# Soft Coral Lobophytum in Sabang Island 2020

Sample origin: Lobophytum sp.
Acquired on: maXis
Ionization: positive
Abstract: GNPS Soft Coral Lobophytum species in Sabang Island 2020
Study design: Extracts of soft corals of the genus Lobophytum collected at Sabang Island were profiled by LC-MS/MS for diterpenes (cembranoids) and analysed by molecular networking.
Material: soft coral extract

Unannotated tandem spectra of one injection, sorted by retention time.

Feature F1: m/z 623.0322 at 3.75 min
mass/charge	norm. int.
289.9321	45
331.9454	82
351.9521	57
353.9479	39
393.9642	156
413.9707	107
415.9668	84
455.9835	146
457.9819	40
475.9913	155
477.9856	293
540.0041	779
541.0078	81
558.0155	241
623.0319	1000

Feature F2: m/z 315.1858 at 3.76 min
mass/charge	norm. int.
93.0424	657
95.0578	360
105.0436	891
107.0601	888
117.0465	413
119.0622	1000
121.0404	516
121.0771	617
131.0621	846
133.0783	899
135.0587	596
143.0638	832
145.0795	872
147.0590	662
147.0949	428
149.0754	556
155.0650	373
156.0721	344
157.0822	547
159.0606	443
159.0967	613
161.0749	533
161.1122	428
163.0549	973
169.0825	570
171.0971	545
173.0771	546
173.1124	595
175.0558	422
175.0940	347
177.0724	666
183.0989	486
187.0941	420
197.1152	492
199.0942	339
239.1285	382

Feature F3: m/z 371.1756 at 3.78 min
mass/charge	norm. int.
107.0615	25
119.0612	21
187.0152	23
188.0263	127
203.1271	22
227.0908	27
311.1540	100
313.1306	24
325.1317	1000
326.1354	164
327.1389	30
339.1483	220
340.1535	39
353.1603	21
369.1594	27
371.1751	95

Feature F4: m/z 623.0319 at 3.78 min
mass/charge	norm. int.
289.9322	57
331.9451	95
351.9523	66
393.9651	158
413.9703	105
415.9680	104
455.9828	150
457.9789	51
475.9911	168
477.9859	311
540.0043	844
541.0079	87
558.0161	256
623.0325	1000

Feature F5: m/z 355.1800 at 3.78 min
mass/charge	norm. int.
81.0427	28
91.0258	32
105.0431	76
119.0612	41
131.0628	38
133.0768	33
141.0486	31
145.0786	70
147.0605	41
151.0918	29
155.0179	27
157.0816	48
159.0956	33
163.0556	29
168.0708	28
170.0869	29
171.0958	47
173.1150	28
181.0781	45
185.1120	32
187.0939	45
195.1011	33
196.1054	36
199.0942	27
201.1123	46
209.1166	62
211.1320	30
219.1153	31
223.1336	33
233.1030	40
241.0593	34
314.2018	39
325.1685	131
339.1840	36
353.1578	55
355.1803	1000

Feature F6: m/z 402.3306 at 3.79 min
mass/charge	norm. int.
100.0866	854
105.0461	116
115.9359	75
119.0613	103
121.0770	139
123.0567	104
128.9997	77
133.9575	73
135.0938	103
145.0803	72
147.0960	173
151.0538	104
157.0812	92
159.0963	114
163.1294	66
171.0961	69
173.0733	108
189.1120	83
203.1228	83
221.0713	83
245.1454	83
251.0890	101
263.0824	92
273.1379	65
339.1815	158
340.1893	91
341.1993	425
342.2013	264
343.2129	328
345.1647	188
357.1673	342
359.1778	66
371.1726	85
385.1937	89
400.2383	1000
402.3290	737

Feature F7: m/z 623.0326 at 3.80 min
mass/charge	norm. int.
269.9240	36
289.9327	67
290.9148	36
291.9269	36
331.9439	100
351.9522	72
353.9484	36
373.9576	37
393.9644	187
413.9719	120
415.9669	124
455.9826	161
457.9793	58
475.9901	210
477.9853	308
478.9815	35
540.0043	829
541.0056	104
558.0155	280
559.0186	36
623.0311	1000

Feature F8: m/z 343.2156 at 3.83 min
mass/charge	norm. int.
81.0402	21
93.0417	18
109.0397	16
115.0308	11
119.0602	22
121.0417	18
121.0772	13
131.0623	17
133.0804	22
135.0590	18
137.0758	12
138.9818	11
145.0787	24
147.0968	28
149.0737	15
157.0805	30
158.0865	18
159.0968	14
167.0194	10
167.0724	11
171.0966	23
175.0936	27
180.9948	14
183.0285	10
183.1015	15
184.1030	11
185.1152	24
197.1139	14
227.1671	11
230.1494	10
243.1608	13
251.1020	11
285.2100	13
341.1598	11
341.2006	460
343.2160	1000

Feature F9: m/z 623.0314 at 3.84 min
mass/charge	norm. int.
331.9445	73
351.9514	51
393.9650	149
395.9637	38
413.9708	93
415.9664	89
455.9831	137
457.9774	41
475.9907	155
477.9860	273
540.0045	766
541.0068	82
558.0158	231
623.0317	1000

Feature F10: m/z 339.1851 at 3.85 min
mass/charge	norm. int.
81.0422	58
91.0278	101
95.0238	53
95.0577	79
99.0155	51
105.0444	148
107.0583	63
109.0754	81
119.0597	140
121.0781	68
123.0550	63
132.9734	52
133.0795	78
135.0570	52
135.0952	58
137.0721	134
145.0795	90
147.0973	74
149.0782	57
151.0931	85
155.0669	96
157.0806	105
159.0965	130
161.0750	80
161.1128	65
163.1294	70
180.0767	64
186.1232	52
187.1275	70
189.0862	59
193.0342	53
197.0849	54
209.0318	55
213.0307	57
337.1733	57
339.1847	1000

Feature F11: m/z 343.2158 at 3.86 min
mass/charge	norm. int.
84.9312	16
93.0427	29
105.0451	44
109.0751	18
129.0471	17
130.0535	18
131.0659	28
133.0786	27
142.0558	16
143.0638	21
145.0802	55
147.0962	19
157.0787	27
158.0796	17
161.1136	17
163.0921	16
165.1035	13
166.1119	12
169.0802	31
172.1053	15
173.0759	12
173.1144	19
175.0942	16
183.0977	16
185.1147	17
187.0900	16
203.1287	12
211.1357	11
219.0790	11
227.1658	19
241.0628	13
253.0604	16
257.1367	22
299.1899	48
341.1983	387
343.2154	1000

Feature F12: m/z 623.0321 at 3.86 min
mass/charge	norm. int.
289.9309	46
331.9456	65
351.9516	51
393.9646	154
413.9701	94
415.9670	84
455.9838	141
457.9789	47
475.9908	161
477.9866	276
540.0041	757
541.0078	80
558.0154	240
623.0316	1000

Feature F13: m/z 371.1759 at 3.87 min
mass/charge	norm. int.
95.0589	21
107.0587	32
119.0609	30
123.0554	21
131.0627	27
133.0786	27
143.0633	22
146.0514	20
163.0520	35
175.0524	20
185.0748	21
187.0202	28
188.0258	74
189.0296	27
202.0430	31
227.0883	30
257.0649	30
271.1212	33
311.1513	144
312.1578	26
313.1273	27
325.1313	1000
326.1343	160
327.1469	346
328.1531	35
339.1478	212
339.1823	42
340.1518	45
341.1619	57
353.1617	96
355.1829	36
369.1642	28
369.1949	35
371.1754	190

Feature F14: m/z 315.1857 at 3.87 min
mass/charge	norm. int.
91.0271	428
93.0427	418
95.0584	256
105.0439	667
107.0598	564
109.0392	297
119.0616	817
121.0412	310
121.0767	394
129.0469	284
131.0626	698
133.0783	652
135.0579	575
143.0642	553
145.0796	774
147.0588	370
147.0956	308
149.0749	623
156.0718	278
157.0804	562
159.0603	324
159.0970	533
161.0758	425
163.0557	733
163.0922	281
169.0827	389
171.0979	691
173.0780	385
175.0928	275
177.0720	1000
183.1003	288
185.1146	432
187.0940	322
189.0733	296
199.0952	331
211.1318	268

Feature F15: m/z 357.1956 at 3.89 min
mass/charge	norm. int.
119.0620	74
121.0404	50
121.0765	104
131.0634	51
133.0388	53
143.0647	61
145.0795	72
147.0582	45
155.0650	135
157.0807	61
159.0966	72
162.0456	68
169.0818	79
171.0972	45
173.0755	157
173.1165	45
175.0540	61
182.0909	57
185.1140	82
187.0919	68
189.0685	50
195.0992	58
197.1147	287
201.1089	118
215.1258	101
243.1225	93
257.1374	82
283.1555	91
285.1335	50
297.1734	59
312.1603	78
325.1701	169
326.1773	46
340.1902	46
355.1802	1000
357.1941	718

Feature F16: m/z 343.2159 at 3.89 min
mass/charge	norm. int.
105.0452	21
107.0592	24
119.0598	16
121.0763	14
130.9804	21
131.0619	21
133.0781	14
143.0642	23
145.0792	24
147.0967	15
149.0755	19
155.0654	27
156.0162	40
157.0790	26
159.0952	20
161.0773	17
167.0164	16
183.0953	17
185.1166	14
325.2042	17
341.2003	695
343.2154	1000

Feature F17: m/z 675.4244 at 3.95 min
mass/charge	norm. int.
339.1842	65
340.1891	26
341.2000	1000
342.2037	222
343.2141	113
357.1956	212
358.1997	41
359.2110	24

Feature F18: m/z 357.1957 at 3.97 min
mass/charge	norm. int.
105.0441	26
133.0402	57
133.0771	23
135.0610	19
145.0415	34
145.0787	21
147.0586	19
159.0978	20
161.0753	17
162.0454	40
171.0963	16
173.0751	80
175.0554	42
183.0963	17
187.0929	24
188.0967	16
189.0701	26
201.1078	33
229.1070	23
243.1208	30
247.1139	17
257.1385	29
258.1396	17
283.1565	27
287.1486	18
297.1741	27
299.1481	16
311.1501	26
312.1594	40
313.1672	16
325.1675	103
326.1714	29
340.1900	55
341.1975	18
355.1813	99
357.1952	1000

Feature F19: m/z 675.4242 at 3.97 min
mass/charge	norm. int.
339.1844	33
341.2002	1000
342.2034	205
343.2122	50
355.1803	53
357.1955	142
358.1999	33
359.2111	50

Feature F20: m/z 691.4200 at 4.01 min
mass/charge	norm. int.
163.0537	31
230.1119	33
313.1649	46
327.1868	22
339.1844	211
340.1892	63
341.2003	1000
342.2027	232
343.2160	564
344.2201	112
345.2296	24
353.1651	67
354.1669	20
355.1792	184
356.1841	56
357.1961	393
358.1987	87
359.2120	234
360.2127	31
369.2014	25
371.1760	150
371.2083	67
372.1785	33
372.2140	21
373.1919	518
374.1939	111
375.2073	174
376.2164	32

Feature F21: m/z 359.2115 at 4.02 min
mass/charge	norm. int.
93.0430	81
105.0451	77
107.0593	49
109.0411	42
121.0778	44
131.0615	86
133.0400	56
133.0796	113
135.0954	44
145.0798	121
157.0798	76
159.0963	80
161.0754	62
169.0827	47
173.0763	49
173.1129	49
183.0978	49
197.1155	75
201.1090	56
213.0706	43
215.1237	97
257.1364	48
273.1380	50
283.1554	44
297.1731	55
313.1664	479
314.1724	65
325.1647	74
327.1829	255
328.1861	85
339.1568	44
339.1866	69
340.1953	62
341.2010	82
357.1957	1000
359.2104	961

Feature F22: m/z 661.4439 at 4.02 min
mass/charge	norm. int.
339.1855	88
340.1886	30
341.2002	1000
342.2039	234
343.2157	741
344.2192	141
345.2305	79
359.2106	20

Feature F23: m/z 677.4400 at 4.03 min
mass/charge	norm. int.
313.1656	38
327.1863	24
339.1842	115
340.1899	60
341.2002	1000
342.2034	250
343.2152	411
344.2192	69
345.2321	36
355.1804	76
356.1833	38
357.1954	598
358.1990	141
359.2113	409
360.2150	73
361.2273	82

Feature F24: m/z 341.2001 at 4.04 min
mass/charge	norm. int.
77.0091	7
91.0274	9
93.0428	19
95.0569	12
97.0391	8
98.9495	10
105.0436	22
107.0609	23
112.9653	16
117.0492	7
119.0615	12
121.0784	13
130.9776	31
133.0787	20
135.0607	10
135.0959	11
143.0624	8
145.0762	9
147.0956	12
148.9915	13
156.0146	8
157.0796	11
158.9745	8
167.0046	15
171.0981	8
173.1115	12
182.0904	8
188.0779	7
188.9876	7
191.0688	8
197.0339	8
197.0805	7
199.1276	8
285.1374	8
339.1849	240
341.1998	1000

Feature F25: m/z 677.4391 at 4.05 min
mass/charge	norm. int.
339.1852	176
340.1889	76
341.2005	1000
342.2038	217
343.2155	453
344.2187	89
345.2280	32
355.1792	42
356.1841	21
357.1959	537
358.1996	132
359.2104	146
360.2143	36
361.2265	44

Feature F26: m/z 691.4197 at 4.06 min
mass/charge	norm. int.
173.0744	21
243.1208	22
257.1386	26
311.1532	21
312.1593	20
313.1663	49
325.1707	33
339.1849	67
340.1926	86
341.1999	327
342.2034	67
343.2160	211
344.2191	61
353.1635	22
355.1805	219
356.1832	50
357.1959	1000
358.1986	178
359.2109	218
360.2149	34
361.2260	25
371.1744	67
371.2129	30
372.1804	26
373.1916	147
374.1959	29
375.2083	107
376.2130	24
691.4219	27

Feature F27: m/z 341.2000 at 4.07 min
mass/charge	norm. int.
81.0417	11
93.0436	12
95.0612	17
105.0442	17
107.0608	12
109.0401	10
109.0768	19
117.0446	9
119.0640	14
121.0419	11
127.0141	15
131.0623	11
133.0780	9
143.0643	15
145.0796	28
147.0967	12
157.0787	11
159.0633	9
159.0942	10
169.0783	10
173.1183	12
175.0917	12
183.0979	10
185.1154	12
203.0460	10
211.1286	15
219.0392	14
223.1224	12
257.0972	12
283.1914	9
322.1953	10
325.2017	18
326.1835	10
331.1988	11
339.1848	346
341.1999	1000

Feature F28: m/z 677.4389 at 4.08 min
mass/charge	norm. int.
161.0736	30
187.0917	41
311.1521	20
313.1669	41
325.1687	52
339.1851	174
340.1896	92
341.2003	618
342.2042	156
343.2157	1000
344.2198	215
345.2314	57
355.1798	169
356.1846	50
357.1958	743
358.1987	211
359.2105	232
360.2159	52
361.2278	61

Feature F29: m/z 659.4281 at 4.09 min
mass/charge	norm. int.
339.1847	231
340.1887	68
341.2001	750
342.2036	168
343.2155	1000
344.2198	171
345.2291	48

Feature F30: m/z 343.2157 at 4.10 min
mass/charge	norm. int.
93.0423	12
105.0443	17
119.0621	13
143.0647	13
145.0779	12
159.0966	18
169.0825	15
187.0934	14
325.2063	14
341.1996	611
343.2155	1000
